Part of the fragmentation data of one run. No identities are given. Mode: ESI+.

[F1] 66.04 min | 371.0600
194.990, 20.2 / 244.278, 6.7 / 259.155, 9.5 / 286.213, 9.5 / 294.963, 10.1 / 300.324, 7.1 / 311.048, 7.5 / 328.970, 100.0 / 353.013, 15.1 / 355.129, 9.4

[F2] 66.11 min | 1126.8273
422.206, 72.5 / 463.479, 100.0 / 464.382, 80.9 / 498.498, 86.5 / 685.779, 63.9 / 686.581, 59.3 / 845.565, 59.3 / 1067.881, 45.9 / 1069.759, 76.7 / 1083.115, 66.9

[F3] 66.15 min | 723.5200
467.451, 2.6 / 599.657, 6.0 / 608.463, 6.0 / 663.651, 14.7 / 664.474, 100.0 / 665.204, 3.2 / 705.697, 3.3 / 706.654, 4.0

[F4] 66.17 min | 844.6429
182.192, 100.0 / 184.075, 42.4 / 267.116, 4.5 / 667.925, 4.7 / 676.205, 8.4 / 703.981, 4.3 / 732.280, 16.4 / 768.376, 6.9 / 777.184, 5.5 / 788.336, 17.4

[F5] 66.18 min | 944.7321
252.305, 31.1 / 696.581, 30.3 / 761.705, 34.9 / 798.001, 31.0 / 859.846, 84.9 / 874.401, 34.2 / 883.923, 30.0 / 885.108, 32.5 / 926.964, 100.0 / 927.796, 91.3

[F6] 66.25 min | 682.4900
264.255, 30.3 / 283.268, 27.8 / 311.326, 32.5 / 464.984, 19.4 / 489.019, 27.9 / 549.500, 23.6 / 637.566, 51.3 / 647.435, 17.3 / 664.858, 100.0 / 665.652, 53.4

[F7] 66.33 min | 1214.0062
295.278, 8.0 / 355.129, 5.8 / 550.612, 11.5 / 551.650, 100.0 / 610.239, 8.2 / 685.560, 6.1 / 1178.606, 19.7 / 1179.303, 8.0 / 1195.841, 15.8 / 1196.980, 6.7

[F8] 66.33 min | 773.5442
125.001, 2.1 / 184.075, 100.0 / 185.078, 12.3 / 186.081, 2.0 / 195.038, 2.4 / 225.044, 2.0 / 328.323, 73.6 / 508.027, 3.1 / 521.263, 2.6 / 773.545, 15.5

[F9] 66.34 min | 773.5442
184.029, 100.0 / 185.138, 20.3 / 295.074, 19.3 / 328.363, 82.6 / 508.209, 17.6 / 632.651, 44.6 / 713.851, 16.8 / 730.330, 16.9 / 731.569, 22.3 / 755.845, 50.9

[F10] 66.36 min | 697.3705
305.332, 19.7 / 311.380, 5.2 / 323.320, 100.0 / 324.048, 2.2 / 340.001, 31.1 / 550.806, 2.1 / 641.527, 6.6 / 678.628, 5.2 / 679.647, 20.0 / 680.370, 71.9

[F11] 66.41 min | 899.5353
513.494, 2.2 / 731.451, 3.3 / 812.165, 3.7 / 843.488, 100.0 / 844.363, 2.7 / 866.930, 2.1 / 881.630, 6.7

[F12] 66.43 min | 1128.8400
389.247, 19.2 / 403.268, 15.5 / 465.409, 100.0 / 466.510, 40.6 / 607.537, 25.4 / 718.816, 18.3 / 735.688, 30.0 / 760.902, 22.6 / 1075.334, 16.1 / 1096.793, 17.5

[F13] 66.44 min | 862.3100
104.072, 2.2 / 314.308, 53.7 / 315.311, 100.0 / 316.314, 21.6 / 608.019, 2.8 / 609.022, 2.5 / 862.309, 55.9

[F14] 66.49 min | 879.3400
353.299, 4.1 / 480.516, 4.5 / 523.536, 4.0 / 643.066, 6.8 / 644.934, 4.5 / 662.579, 4.1 / 685.496, 100.0 / 823.636, 5.9 / 860.925, 8.5 / 862.115, 17.4

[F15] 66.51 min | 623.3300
361.124, 14.9 / 417.177, 100.0 / 417.880, 3.8 / 567.314, 6.6

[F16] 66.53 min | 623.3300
361.064, 15.9 / 387.133, 2.4 / 417.141, 100.0 / 417.751, 4.6 / 567.294, 6.3

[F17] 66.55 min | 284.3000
129.111, 2.9 / 150.135, 2.9 / 158.106, 16.8 / 171.208, 3.4 / 213.267, 2.8 / 247.263, 9.0 / 248.314, 8.2 / 249.238, 43.7 / 266.329, 30.0 / 267.239, 100.0

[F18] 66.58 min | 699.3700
323.359, 93.7 / 324.342, 36.9 / 325.356, 40.4 / 340.112, 21.3 / 342.132, 19.3 / 357.415, 30.3 / 375.356, 12.0 / 429.347, 83.8 / 681.776, 71.0 / 682.446, 100.0

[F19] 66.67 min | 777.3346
143.144, 2.3 / 184.075, 100.0 / 185.078, 25.6 / 186.079, 14.2 / 283.266, 5.5 / 293.832, 2.4 / 316.020, 2.1 / 473.268, 2.2

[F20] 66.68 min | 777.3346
183.922, 100.0 / 184.981, 38.1 / 186.106, 20.5 / 390.325, 24.0 / 652.626, 24.4 / 664.485, 75.8 / 733.612, 42.5 / 758.831, 21.3 / 759.688, 42.9 / 760.473, 66.4

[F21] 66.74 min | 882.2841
314.335, 36.8 / 373.213, 32.3 / 553.494, 38.1 / 584.352, 32.7 / 623.511, 30.6 / 769.664, 39.4 / 819.790, 42.6 / 825.768, 31.6 / 863.869, 57.0 / 864.928, 100.0

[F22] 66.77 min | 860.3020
314.284, 100.0 / 315.280, 13.8 / 608.020, 39.1 / 619.999, 6.7 / 650.099, 5.6

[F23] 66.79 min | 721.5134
183.986, 100.0 / 185.067, 17.3 / 371.002, 99.9 / 397.352, 47.3 / 437.410, 14.3 / 479.667, 11.5 / 580.670, 16.4 / 661.604, 14.6 / 663.604, 15.1 / 703.444, 46.6

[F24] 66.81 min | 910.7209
283.317, 22.7 / 461.125, 40.2 / 507.541, 23.4 / 693.695, 24.7 / 704.374, 26.7 / 763.642, 20.4 / 772.170, 27.5 / 822.715, 24.5 / 854.742, 48.4 / 892.823, 100.0

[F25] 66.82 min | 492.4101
228.219, 57.1 / 247.203, 3.2 / 265.251, 9.6 / 282.253, 100.0 / 283.086, 2.6 / 447.333, 12.7 / 474.459, 23.6

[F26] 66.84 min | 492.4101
228.180, 55.7 / 247.195, 4.5 / 265.232, 9.4 / 282.232, 100.0 / 282.845, 5.6 / 447.318, 12.7 / 474.455, 24.6

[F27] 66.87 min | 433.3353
127.044, 64.1 / 141.117, 76.8 / 148.901, 25.9 / 275.109, 100.0 / 289.150, 92.6 / 293.214, 26.9 / 307.167, 24.9 / 320.916, 63.0 / 322.962, 37.2 / 415.351, 40.9

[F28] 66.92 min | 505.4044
369.264, 11.5 / 418.093, 12.8 / 445.690, 6.8 / 450.182, 27.8 / 455.532, 21.6 / 469.477, 11.6 / 474.219, 16.1 / 477.545, 7.4 / 487.490, 100.0 / 488.358, 37.2

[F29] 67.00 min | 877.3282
284.308, 18.5 / 309.317, 15.6 / 577.677, 38.2 / 820.537, 23.0 / 826.614, 18.7 / 829.611, 21.9 / 855.177, 34.9 / 859.196, 84.0 / 860.237, 100.0 / 860.971, 20.2

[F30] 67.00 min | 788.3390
184.075, 50.6 / 185.078, 5.1 / 342.339, 100.0 / 508.025, 3.2 / 788.339, 97.7

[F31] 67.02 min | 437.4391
345.376, 4.7 / 347.383, 3.0 / 363.395, 13.4 / 365.380, 4.9 / 383.401, 100.0

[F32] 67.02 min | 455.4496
97.102, 87.4 / 109.103, 56.0 / 111.118, 61.3 / 164.102, 42.6 / 175.856, 42.9 / 299.254, 41.0 / 312.711, 50.5 / 331.346, 40.3 / 352.878, 52.4 / 370.885, 100.0

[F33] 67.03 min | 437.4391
345.403, 4.6 / 347.373, 3.0 / 363.386, 14.3 / 365.347, 5.1 / 383.388, 100.0 / 384.019, 4.4 / 437.445, 13.0

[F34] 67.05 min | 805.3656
392.373, 21.1 / 663.658, 13.8 / 664.587, 25.5 / 746.553, 15.0 / 752.683, 28.2 / 756.097, 13.5 / 770.409, 31.3 / 786.915, 14.4 / 787.863, 62.0 / 788.524, 100.0

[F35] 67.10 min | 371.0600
129.117, 3.3 / 147.093, 2.8 / 195.010, 24.6 / 259.184, 10.8 / 268.942, 3.7 / 294.990, 11.6 / 311.000, 7.9 / 329.031, 100.0 / 353.069, 17.7 / 355.186, 7.6

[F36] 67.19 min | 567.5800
281.322, 50.0 / 282.324, 90.1 / 283.302, 54.3 / 300.321, 24.8 / 301.327, 13.7 / 310.349, 100.0 / 311.336, 68.5 / 328.357, 29.0 / 329.324, 17.8 / 549.602, 31.6

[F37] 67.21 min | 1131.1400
481.371, 23.9 / 565.810, 81.1 / 566.784, 100.0 / 714.772, 22.8 / 809.872, 20.8 / 849.628, 20.4 / 1000.187, 24.0 / 1042.834, 22.6 / 1072.763, 25.1 / 1113.055, 25.8

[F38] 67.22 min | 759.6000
116.969, 9.8 / 184.075, 40.3 / 195.038, 52.1 / 314.308, 100.0 / 508.022, 3.3

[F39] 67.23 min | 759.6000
184.026, 21.9 / 194.967, 100.0 / 268.272, 4.0 / 281.011, 9.2 / 314.252, 50.7 / 503.007, 3.2 / 504.124, 4.9 / 508.039, 11.3 / 565.581, 53.0 / 741.827, 5.0

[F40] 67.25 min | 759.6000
184.121, 16.7 / 195.023, 100.0 / 281.145, 5.6 / 282.074, 3.1 / 314.323, 47.7 / 504.122, 4.4 / 508.060, 9.9 / 520.126, 3.3 / 565.621, 49.5 / 741.624, 7.7

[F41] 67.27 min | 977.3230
362.438, 35.4 / 411.430, 42.5 / 458.343, 54.9 / 627.552, 40.8 / 684.513, 50.6 / 814.782, 43.1 / 860.436, 46.3 / 906.110, 63.3 / 920.615, 48.1 / 921.517, 100.0

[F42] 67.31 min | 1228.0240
309.357, 12.8 / 310.291, 15.5 / 565.610, 100.0 / 566.432, 11.7 / 727.808, 10.9 / 1166.888, 16.4 / 1192.019, 12.1 / 1193.163, 38.3 / 1210.188, 18.6 / 1211.915, 9.8

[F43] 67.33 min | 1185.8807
522.435, 39.8 / 565.749, 48.1 / 819.690, 47.3 / 854.169, 41.8 / 968.058, 31.5 / 995.850, 30.1 / 1121.201, 45.5 / 1125.907, 50.2 / 1129.566, 48.6 / 1167.706, 100.0

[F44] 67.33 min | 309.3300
308.297, 0.5 / 309.223, 0.5 / 309.239, 0.9 / 309.256, 0.5 / 309.272, 0.9 / 309.329, 100.0

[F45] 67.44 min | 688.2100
149.046, 45.6 / 225.045, 32.0 / 227.041, 25.0 / 343.018, 40.2 / 357.070, 56.1 / 359.034, 33.7 / 360.031, 34.5 / 361.029, 100.0 / 362.029, 43.7 / 363.027, 41.2

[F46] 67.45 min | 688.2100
343.006, 16.5 / 356.077, 8.4 / 357.080, 19.9 / 358.047, 8.4 / 359.016, 12.1 / 429.084, 15.1 / 430.106, 26.6 / 431.098, 100.0 / 432.081, 64.2 / 433.088, 95.5

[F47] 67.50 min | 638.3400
283.265, 40.4 / 311.296, 40.3 / 393.087, 2.6 / 394.092, 3.2 / 525.185, 4.2 / 526.187, 16.5 / 581.247, 13.6 / 582.250, 100.0

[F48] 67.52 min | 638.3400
283.274, 21.5 / 311.283, 26.4 / 526.215, 4.7 / 565.594, 9.1 / 581.226, 19.5 / 582.308, 100.0 / 583.429, 4.3 / 593.522, 2.8 / 620.826, 7.9 / 621.494, 19.2

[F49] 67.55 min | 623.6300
117.011, 52.9 / 147.022, 8.7 / 165.032, 10.5 / 353.189, 18.0 / 361.099, 40.2 / 371.201, 8.6 / 387.150, 23.8 / 417.162, 100.0 / 511.194, 11.8 / 565.573, 10.4

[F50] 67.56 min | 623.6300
337.229, 2.3 / 361.092, 14.7 / 417.161, 100.0 / 510.345, 3.8 / 511.307, 4.7 / 565.601, 20.7 / 566.341, 4.2 / 567.324, 19.3 / 605.717, 2.7

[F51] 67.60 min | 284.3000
88.105, 6.4 / 126.100, 3.9 / 158.169, 16.5 / 200.152, 4.8 / 247.089, 9.7 / 248.234, 15.2 / 256.178, 14.9 / 266.305, 22.1 / 267.260, 100.0 / 268.146, 6.7

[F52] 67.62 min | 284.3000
115.068, 4.7 / 143.091, 4.8 / 158.184, 21.9 / 228.250, 6.1 / 247.266, 6.0 / 248.264, 4.7 / 249.248, 59.1 / 256.264, 17.1 / 266.182, 25.9 / 267.195, 100.0

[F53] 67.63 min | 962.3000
104.071, 1.5 / 314.307, 17.9 / 315.311, 54.2 / 316.314, 42.1 / 709.016, 1.3 / 962.303, 100.0

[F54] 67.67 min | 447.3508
85.084, 21.6 / 99.094, 21.6 / 141.082, 71.1 / 148.936, 7.0 / 289.094, 100.0 / 307.204, 32.3

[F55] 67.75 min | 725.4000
326.337, 5.5 / 333.382, 29.9 / 340.064, 24.2 / 351.313, 100.0 / 364.292, 8.2 / 601.537, 6.8 / 667.125, 6.6 / 690.649, 5.5 / 707.474, 35.6 / 708.421, 64.4

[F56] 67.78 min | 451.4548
359.372, 4.7 / 361.370, 3.1 / 377.387, 15.1 / 379.382, 3.6 / 397.391, 100.0

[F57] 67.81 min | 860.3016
314.259, 11.2 / 315.267, 1.9 / 608.062, 4.6 / 620.115, 0.6 / 801.571, 1.5 / 841.857, 0.5 / 842.758, 0.7 / 843.769, 0.5 / 860.312, 100.0

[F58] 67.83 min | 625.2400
149.046, 55.8 / 221.086, 100.0 / 222.087, 48.1 / 225.045, 73.9 / 226.045, 31.5 / 239.097, 87.5 / 240.098, 39.2 / 295.106, 64.4 / 296.106, 53.9 / 299.064, 34.2

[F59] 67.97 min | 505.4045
235.178, 16.1 / 241.280, 9.4 / 253.188, 11.9 / 345.344, 7.5 / 433.527, 6.7 / 450.182, 12.6 / 455.526, 18.2 / 469.689, 7.0 / 487.517, 100.0 / 488.421, 37.0

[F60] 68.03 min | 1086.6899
1011.812, 2.7 / 1012.950, 13.1 / 1013.674, 48.0 / 1069.615, 100.0 / 1070.445, 2.8

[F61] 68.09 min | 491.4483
309.239, 8.9 / 407.329, 6.5 / 419.443, 15.4 / 436.081, 13.9 / 437.447, 10.2 / 441.433, 21.3 / 449.401, 7.7 / 455.169, 12.8 / 473.448, 100.0 / 474.314, 13.8

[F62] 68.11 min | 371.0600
116.969, 13.4 / 118.985, 2.1 / 159.016, 3.1 / 161.032, 2.1 / 195.038, 100.0 / 268.952, 7.7 / 310.999, 10.6 / 329.010, 13.7 / 353.047, 4.6 / 371.057, 7.8

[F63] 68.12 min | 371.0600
147.107, 2.7 / 195.042, 20.6 / 259.184, 8.4 / 269.026, 2.7 / 294.981, 10.2 / 310.966, 8.1 / 328.983, 100.0 / 329.811, 2.4 / 353.025, 16.0 / 355.062, 4.7

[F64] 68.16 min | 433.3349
85.097, 36.8 / 127.129, 61.5 / 141.082, 57.1 / 149.029, 21.9 / 275.106, 96.4 / 289.149, 100.0 / 307.195, 23.2 / 320.964, 39.6 / 322.984, 37.7 / 415.363, 40.4

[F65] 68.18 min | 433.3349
85.104, 44.4 / 127.093, 56.8 / 141.152, 65.8 / 275.050, 100.0 / 289.146, 89.1 / 320.911, 49.2 / 322.876, 26.9 / 377.124, 32.3 / 415.416, 38.9 / 433.332, 33.7

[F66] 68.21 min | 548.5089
282.225, 34.5 / 284.234, 23.4 / 310.360, 3.2 / 419.452, 5.1 / 475.408, 100.0 / 476.203, 3.6 / 529.671, 2.2 / 530.609, 20.0 / 531.477, 21.9

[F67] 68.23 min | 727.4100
333.293, 18.7 / 340.006, 8.9 / 341.013, 8.4 / 341.900, 13.0 / 351.334, 51.6 / 352.408, 33.8 / 353.409, 31.5 / 454.490, 11.2 / 708.978, 16.6 / 710.216, 100.0

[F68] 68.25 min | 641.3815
195.025, 45.5 / 255.243, 21.5 / 269.270, 26.2 / 283.263, 32.7 / 284.327, 22.9 / 384.379, 28.5 / 412.508, 25.7 / 585.714, 18.2 / 623.375, 100.0 / 624.524, 73.2

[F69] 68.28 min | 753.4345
340.081, 28.2 / 379.378, 100.0 / 392.381, 6.2 / 395.327, 4.8 / 536.518, 4.9 / 612.757, 5.8 / 734.852, 18.7 / 735.691, 22.3 / 736.484, 53.9 / 737.171, 5.5

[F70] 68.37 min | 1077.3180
237.190, 19.2 / 649.863, 32.2 / 657.585, 21.9 / 738.803, 27.5 / 778.024, 39.8 / 809.729, 19.8 / 938.771, 19.7 / 1041.446, 21.5 / 1042.068, 20.7 / 1060.053, 100.0

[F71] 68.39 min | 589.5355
305.372, 55.7 / 307.308, 20.2 / 309.366, 83.2 / 323.299, 15.2 / 325.384, 25.2 / 327.367, 17.5 / 553.518, 24.4 / 571.596, 100.0 / 572.600, 29.7 / 573.504, 15.2

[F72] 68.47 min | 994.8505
277.197, 43.4 / 405.261, 43.8 / 479.545, 46.0 / 507.786, 62.8 / 521.560, 55.0 / 936.795, 52.3 / 959.975, 64.6 / 976.937, 100.0 / 978.402, 78.9 / 986.205, 85.3

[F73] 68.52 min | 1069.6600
844.404, 19.3 / 845.406, 32.0 / 899.458, 4.9 / 900.466, 27.9 / 901.470, 60.4 / 955.529, 4.4 / 956.529, 32.9 / 957.533, 100.0 / 1012.595, 9.1 / 1013.595, 31.4

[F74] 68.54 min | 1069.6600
956.654, 5.7 / 957.611, 19.3 / 1011.923, 3.8 / 1012.918, 28.3 / 1013.686, 100.0 / 1014.672, 4.1

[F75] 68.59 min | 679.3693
309.279, 8.3 / 455.504, 6.7 / 507.657, 6.6 / 537.667, 7.1 / 591.375, 10.4 / 619.442, 11.9 / 621.591, 15.3 / 623.334, 34.4 / 661.549, 100.0 / 662.547, 38.6

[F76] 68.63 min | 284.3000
102.133, 2.5 / 151.131, 3.2 / 158.177, 17.4 / 165.207, 3.9 / 186.201, 4.4 / 199.199, 2.8 / 249.238, 38.5 / 266.222, 20.4 / 267.269, 100.0 / 268.147, 2.9

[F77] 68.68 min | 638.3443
283.265, 36.1 / 311.296, 39.5 / 337.026, 33.8 / 338.029, 15.1 / 393.089, 36.6 / 394.092, 29.7 / 525.183, 18.9 / 526.187, 59.2 / 581.241, 12.6 / 582.249, 100.0

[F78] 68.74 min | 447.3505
85.074, 27.6 / 99.093, 22.3 / 141.053, 85.6 / 149.011, 6.3 / 289.225, 100.0 / 307.147, 45.6

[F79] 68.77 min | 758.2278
149.046, 57.2 / 221.086, 34.1 / 225.045, 31.9 / 239.097, 27.7 / 281.054, 48.3 / 299.065, 100.0 / 341.021, 28.3 / 355.073, 45.1 / 359.032, 75.6 / 415.041, 54.0

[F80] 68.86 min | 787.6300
116.969, 29.8 / 184.075, 25.6 / 185.079, 2.2 / 195.038, 100.0 / 731.275, 3.4

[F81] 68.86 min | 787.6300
183.975, 12.6 / 184.960, 2.5 / 194.937, 100.0 / 593.607, 65.8 / 731.284, 16.4 / 732.279, 12.8 / 768.818, 2.2 / 769.775, 2.6

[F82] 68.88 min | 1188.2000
593.787, 100.0 / 594.861, 61.6 / 595.738, 29.9 / 681.358, 15.4 / 685.411, 15.5 / 809.866, 29.3 / 967.711, 16.5 / 1002.458, 14.5 / 1132.626, 16.5 / 1170.402, 34.7

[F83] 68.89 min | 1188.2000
593.784, 39.4 / 594.709, 100.0 / 595.633, 24.2 / 750.495, 11.9 / 858.577, 11.8 / 1054.146, 14.3 / 1093.349, 13.5 / 1128.137, 20.2 / 1145.172, 13.4 / 1170.183, 27.2

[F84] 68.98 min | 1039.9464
524.518, 11.5 / 598.533, 12.9 / 651.874, 12.7 / 871.884, 12.5 / 986.899, 100.0 / 987.723, 17.3 / 1004.892, 82.2 / 1012.313, 11.5 / 1022.048, 56.1 / 1023.012, 19.2

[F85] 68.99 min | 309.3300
309.223, 0.5 / 309.239, 0.8 / 309.255, 0.6 / 309.272, 0.8 / 309.329, 100.0

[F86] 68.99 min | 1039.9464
794.790, 19.7 / 799.537, 14.7 / 953.474, 12.4 / 979.872, 17.5 / 986.935, 100.0 / 994.630, 18.0 / 1004.992, 43.7 / 1005.734, 15.0 / 1022.359, 60.2 / 1030.338, 15.5

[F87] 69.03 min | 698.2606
149.046, 69.2 / 167.057, 26.2 / 221.086, 97.5 / 225.045, 100.0 / 239.097, 78.9 / 281.054, 25.9 / 295.105, 49.5 / 299.064, 62.6 / 355.073, 13.5 / 369.125, 22.1

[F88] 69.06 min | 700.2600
149.046, 91.0 / 167.056, 32.9 / 221.086, 100.0 / 223.083, 33.5 / 225.045, 98.6 / 227.041, 31.9 / 239.097, 79.2 / 295.106, 34.1 / 299.064, 46.2 / 301.061, 33.8

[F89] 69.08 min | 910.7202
335.285, 20.1 / 595.631, 32.8 / 608.682, 18.6 / 658.344, 20.9 / 847.934, 58.4 / 850.587, 33.5 / 863.785, 25.2 / 877.463, 20.4 / 892.819, 100.0 / 893.878, 35.1

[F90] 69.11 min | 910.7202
489.177, 23.6 / 504.698, 23.3 / 629.765, 44.8 / 630.650, 35.1 / 658.432, 21.5 / 721.960, 26.4 / 749.871, 28.6 / 832.852, 22.9 / 892.834, 100.0 / 893.659, 45.5

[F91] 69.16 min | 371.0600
116.969, 13.5 / 118.985, 2.2 / 159.016, 2.8 / 192.899, 2.2 / 195.038, 100.0 / 268.952, 8.6 / 310.999, 10.4 / 329.010, 13.6 / 353.047, 4.4 / 371.057, 8.0

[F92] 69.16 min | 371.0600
129.021, 2.6 / 195.005, 21.4 / 259.145, 8.6 / 268.983, 2.7 / 286.991, 2.7 / 295.035, 10.1 / 311.075, 8.2 / 329.018, 100.0 / 353.071, 18.0 / 355.208, 6.9

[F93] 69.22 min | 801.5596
116.969, 5.0 / 125.001, 2.8 / 184.075, 100.0 / 185.078, 9.0 / 186.079, 3.6 / 195.038, 17.0 / 219.176, 5.6

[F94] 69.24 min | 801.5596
184.190, 9.6 / 203.082, 7.5 / 219.156, 100.0 / 607.666, 10.2 / 727.854, 4.1 / 728.498, 10.0 / 765.914, 2.9 / 782.888, 10.8 / 783.843, 26.3 / 784.676, 23.5

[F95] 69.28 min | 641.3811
194.972, 69.1 / 267.256, 7.7 / 283.257, 26.0 / 284.276, 7.4 / 389.268, 7.5 / 583.537, 14.8 / 595.648, 7.5 / 622.607, 29.2 / 623.671, 100.0 / 624.696, 34.5

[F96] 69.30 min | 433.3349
127.065, 58.0 / 141.162, 64.9 / 275.084, 95.9 / 289.135, 100.0 / 293.197, 33.1 / 307.175, 22.8 / 320.893, 42.8 / 322.943, 39.5 / 377.106, 29.6 / 415.408, 48.0

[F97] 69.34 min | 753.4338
305.246, 2.5 / 340.083, 16.5 / 361.430, 26.7 / 379.365, 100.0 / 393.471, 2.7 / 536.490, 3.1 / 641.296, 2.5 / 734.878, 7.7 / 735.913, 27.5 / 736.579, 38.3

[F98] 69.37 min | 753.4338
340.044, 23.3 / 361.395, 35.6 / 378.058, 4.5 / 379.382, 100.0 / 522.566, 3.8 / 612.507, 3.2 / 693.892, 3.6 / 734.771, 6.1 / 735.878, 30.8 / 736.599, 31.8

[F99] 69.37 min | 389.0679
95.086, 100.0 / 109.102, 85.0 / 123.118, 36.5 / 131.917, 32.8 / 134.177, 30.9 / 214.855, 28.8

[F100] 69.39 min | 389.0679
149.066, 4.2 / 167.028, 4.2 / 245.238, 3.7 / 277.311, 6.6 / 279.282, 3.6 / 333.331, 10.7 / 353.258, 7.1 / 371.053, 100.0 / 372.231, 32.1 / 380.064, 2.9

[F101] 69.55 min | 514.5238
337.192, 7.1 / 437.404, 14.7 / 444.533, 10.2 / 451.950, 8.8 / 454.452, 18.1 / 478.315, 11.8 / 481.469, 7.5 / 496.355, 77.1 / 497.437, 100.0 / 506.233, 21.6

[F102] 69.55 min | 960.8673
97.102, 2.0 / 309.281, 7.9 / 314.307, 100.0 / 315.311, 21.9

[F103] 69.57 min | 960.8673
309.253, 17.4 / 314.340, 13.7 / 315.240, 6.4 / 353.315, 7.7 / 708.056, 7.2 / 902.865, 3.5 / 915.226, 4.8 / 925.852, 32.0 / 943.722, 100.0 / 944.530, 4.2

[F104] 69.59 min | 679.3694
367.387, 10.0 / 493.594, 11.8 / 507.466, 13.3 / 567.302, 11.8 / 619.655, 14.3 / 621.716, 10.2 / 623.575, 16.0 / 647.612, 10.2 / 661.609, 100.0 / 662.551, 52.5

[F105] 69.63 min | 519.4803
195.156, 4.6 / 241.129, 4.5 / 254.304, 4.4 / 283.235, 5.8 / 403.401, 5.4 / 407.363, 6.4 / 459.397, 4.4 / 484.370, 6.6 / 501.506, 100.0 / 502.466, 21.1

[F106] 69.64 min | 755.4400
341.062, 11.8 / 342.077, 24.3 / 361.398, 39.4 / 363.396, 23.3 / 379.344, 100.0 / 380.417, 58.8 / 381.369, 64.6 / 736.768, 15.2 / 737.756, 37.2 / 738.448, 72.0

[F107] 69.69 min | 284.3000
150.148, 4.6 / 158.149, 22.1 / 200.211, 4.7 / 213.222, 4.3 / 247.265, 7.9 / 248.234, 16.3 / 249.207, 48.6 / 256.237, 20.9 / 266.244, 40.7 / 267.237, 100.0

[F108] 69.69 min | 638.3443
283.265, 8.0 / 311.296, 7.2 / 337.026, 3.5 / 342.338, 2.7 / 393.089, 8.6 / 394.092, 7.1 / 525.184, 7.8 / 526.187, 26.5 / 581.246, 12.8 / 582.251, 100.0

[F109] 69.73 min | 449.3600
85.070, 38.6 / 141.024, 79.4 / 142.069, 65.3 / 289.064, 31.9 / 290.156, 90.6 / 291.097, 100.0 / 308.169, 27.5 / 309.204, 36.0 / 431.308, 65.5 / 432.271, 16.3

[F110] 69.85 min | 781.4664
339.895, 20.7 / 389.394, 32.2 / 407.382, 100.0 / 480.510, 7.3 / 507.752, 8.7 / 508.524, 8.7 / 746.685, 22.8 / 763.007, 9.5 / 763.776, 28.9 / 764.590, 29.6

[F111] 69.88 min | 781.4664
339.354, 6.8 / 340.095, 15.3 / 407.396, 100.0 / 521.406, 8.0 / 522.531, 10.7 / 587.724, 10.7 / 725.622, 7.0 / 746.610, 19.9 / 763.700, 25.3 / 764.608, 39.5

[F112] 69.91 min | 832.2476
149.046, 33.0 / 221.086, 35.0 / 225.044, 20.9 / 239.097, 26.7 / 281.053, 24.2 / 285.012, 23.8 / 299.064, 50.6 / 355.073, 100.0 / 359.031, 29.2 / 415.040, 24.3

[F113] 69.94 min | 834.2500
149.046, 57.0 / 221.086, 55.3 / 225.045, 28.8 / 239.097, 36.9 / 281.053, 30.9 / 299.064, 64.0 / 355.073, 100.0 / 356.073, 49.1 / 357.071, 69.7 / 359.031, 33.8

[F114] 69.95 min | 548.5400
95.086, 2.1 / 97.102, 2.5 / 135.118, 2.2 / 149.134, 2.0 / 247.244, 10.4 / 264.271, 5.7 / 265.255, 16.6 / 282.281, 57.3 / 284.297, 100.0 / 530.533, 3.9

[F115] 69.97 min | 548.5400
247.241, 3.8 / 265.326, 9.5 / 282.281, 100.0 / 284.307, 72.9 / 530.589, 29.1

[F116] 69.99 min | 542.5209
101.060, 56.9 / 115.077, 40.7 / 188.109, 35.5 / 243.019, 66.3 / 244.171, 97.1 / 244.266, 34.8 / 262.182, 52.9 / 271.052, 59.4 / 290.176, 100.0 / 374.856, 40.7

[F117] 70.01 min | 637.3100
324.329, 7.0 / 342.339, 11.8 / 393.090, 6.4 / 525.184, 19.5 / 581.247, 100.0 / 637.309, 30.0

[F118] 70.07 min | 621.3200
271.208, 16.6 / 279.117, 14.4 / 310.313, 14.9 / 327.339, 16.2 / 335.180, 17.7 / 338.345, 14.0 / 355.371, 14.3 / 509.189, 32.6 / 565.252, 8.9 / 621.315, 100.0

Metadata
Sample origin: Mus musculus
Acquired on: LTQ Orbitrap Velos
Preparation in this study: Lipid extraction from about 2x10^5 dendritic cells; LC-MS in positive ion mode on an LTQ Orbitrap Velos.
This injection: material: dendritic cells; time: 4 h; treatment: mock inoculum; method: lipidomics, positive mode, LTQ Orbitrap Velos
Project: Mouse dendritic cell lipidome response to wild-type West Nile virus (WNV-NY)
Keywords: omics, proteomics, West Nile virus
MassIVE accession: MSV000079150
